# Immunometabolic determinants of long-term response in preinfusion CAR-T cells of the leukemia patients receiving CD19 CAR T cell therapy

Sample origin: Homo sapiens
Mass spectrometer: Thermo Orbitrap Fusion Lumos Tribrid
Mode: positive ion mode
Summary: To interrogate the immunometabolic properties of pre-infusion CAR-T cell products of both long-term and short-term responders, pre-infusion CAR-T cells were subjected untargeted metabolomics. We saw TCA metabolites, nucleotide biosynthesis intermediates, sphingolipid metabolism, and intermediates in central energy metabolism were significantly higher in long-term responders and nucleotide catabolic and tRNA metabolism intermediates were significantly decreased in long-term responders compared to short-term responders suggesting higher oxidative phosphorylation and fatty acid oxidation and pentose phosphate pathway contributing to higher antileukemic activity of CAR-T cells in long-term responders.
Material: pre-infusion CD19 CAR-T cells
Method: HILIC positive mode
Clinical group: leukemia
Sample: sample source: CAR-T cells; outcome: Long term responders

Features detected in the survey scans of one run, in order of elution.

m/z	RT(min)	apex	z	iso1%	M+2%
156.007	5.78	3.1e5	-	-	-
175.029	5.78	2.3e5	-	-	-
214.060	5.78	2.2e5	-	-	-
291.108	5.78	1.6e5	-	-	-
197.033	5.78	1.5e5	-	-	-
341.150	5.78	1.4e5	-	-	-
158.002	5.78	1.3e5	-	-	-
247.120	5.78	1.3e5	-	-	-
343.147	5.78	1.2e5	-	-	-
237.047	5.79	1.8e5	-	-	-
131.118	5.81	6.9e5	-	-	-
123.055	5.81	2.9e5	-	-	-
187.144	5.82	1.0e5	-	-	-
130.159	5.84	8.2e5	-	-	-
127.087	5.84	2.7e5	1	9	-
165.991	5.84	1.4e5	-	-	-
244.093	5.84	1.3e5	-	-	-
191.049	5.85	1.3e5	-	-	-
232.154	5.86	1.1e5	-	-	-
131.118	5.87	6.8e5	-	-	-
123.055	5.87	3.7e5	-	-	-
266.075	5.87	1.2e5	-	-	-
124.052	5.88	3.4e5	-	-	-
214.984	5.88	1.2e5	-	-	-
130.159	5.89	9.0e5	-	-	-
83.060	5.89	5.7e5	-	-	-
114.103	5.89	3.5e5	-	-	-
210.100	5.89	1.2e5	-	-	-
506.216	5.89	9.5e4	-	-	-
131.118	5.90	6.3e5	-	-	-
158.154	5.90	1.4e5	-	-	-
197.128	5.90	1.3e5	-	-	-
208.934	5.91	1.7e5	-	-	-
503.908	5.91	1.5e5	1	28	23
367.094	5.91	1.4e5	-	-	-
581.885	5.91	1.4e5	-	-	-
101.071	5.92	8.7e5	-	-	-
80.948	5.92	2.7e5	-	-	-
324.184	5.92	2.0e5	-	-	-
200.968	5.92	1.2e5	-	-	-
154.044	5.92	1.1e5	-	-	-
71.060	5.93	2.0e5	-	-	-
103.086	5.93	1.6e5	-	-	-
230.917	5.93	1.4e5	-	-	-
97.076	5.94	4.3e5	-	-	-
83.060	5.95	5.8e5	-	-	-
102.091	5.95	1.1e5	-	-	-
120.102	5.96	4.4e5	-	-	-
118.123	5.96	1.7e5	-	-	-
119.068	5.97	5.1e5	-	-	-
103.087	5.98	1.0e6	1	5	-
122.096	5.98	6.6e5	-	-	-
87.092	5.98	3.3e5	-	-	-
116.082	5.98	1.2e5	-	-	-
258.986	5.98	9.4e4	-	-	-
191.085	6.00	9.6e4	-	-	-
186.952	6.00	9.5e4	-	-	-
181.029	6.02	7.0e5	1	8	-
133.056	6.02	1.0e5	-	-	-
152.047	6.03	3.1e5	-	-	-
127.087	6.03	2.9e5	-	-	-
158.012	6.03	2.8e5	-	-	-
120.072	6.03	1.6e5	-	-	-
178.283	6.03	1.2e5	-	-	-
132.052	6.04	1.1e6	1	12	-
395.196	6.04	5.1e5	1	15	-
89.035	6.04	3.3e5	-	-	-
91.054	6.04	1.6e5	-	-	-
271.009	6.04	1.2e5	-	-	-
108.052	6.05	9.8e5	-	-	-
389.092	6.05	3.8e5	-	-	-
167.100	6.05	3.7e5	-	-	-
189.072	6.05	2.5e5	-	-	-
167.074	6.05	2.5e5	-	-	-
122.096	6.06	7.6e5	-	-	-
371.119	6.06	6.3e5	1	18	-
228.020	6.06	5.5e5	-	-	-
168.086	6.06	5.2e5	-	-	-
188.071	6.06	4.7e5	-	-	-
205.097	6.06	4.1e5	-	-	-
265.058	6.06	3.6e5	-	-	-
422.196	6.06	3.1e5	-	-	-
122.068	6.06	1.9e5	-	-	-
168.089	6.06	1.7e5	-	-	-
178.285	6.06	1.7e5	-	-	-
245.067	6.06	1.4e5	-	-	-
182.081	6.06	1.0e5	-	-	-
154.086	6.06	1.0e5	-	-	-
372.979	6.06	9.9e4	-	-	-
92.057	6.07	7.0e5	-	-	-
283.031	6.07	5.0e5	1	12	44
120.076	6.07	3.0e5	-	-	-
103.050	6.07	2.5e5	-	-	-
94.073	6.07	1.7e5	-	-	-
358.031	6.07	1.7e5	-	-	-
481.121	6.07	1.5e5	-	-	-
159.092	6.07	1.4e5	-	-	-
106.073	6.07	1.3e5	-	-	-
466.233	6.07	1.1e5	-	-	-
108.052	6.08	9.1e5	1	8	-
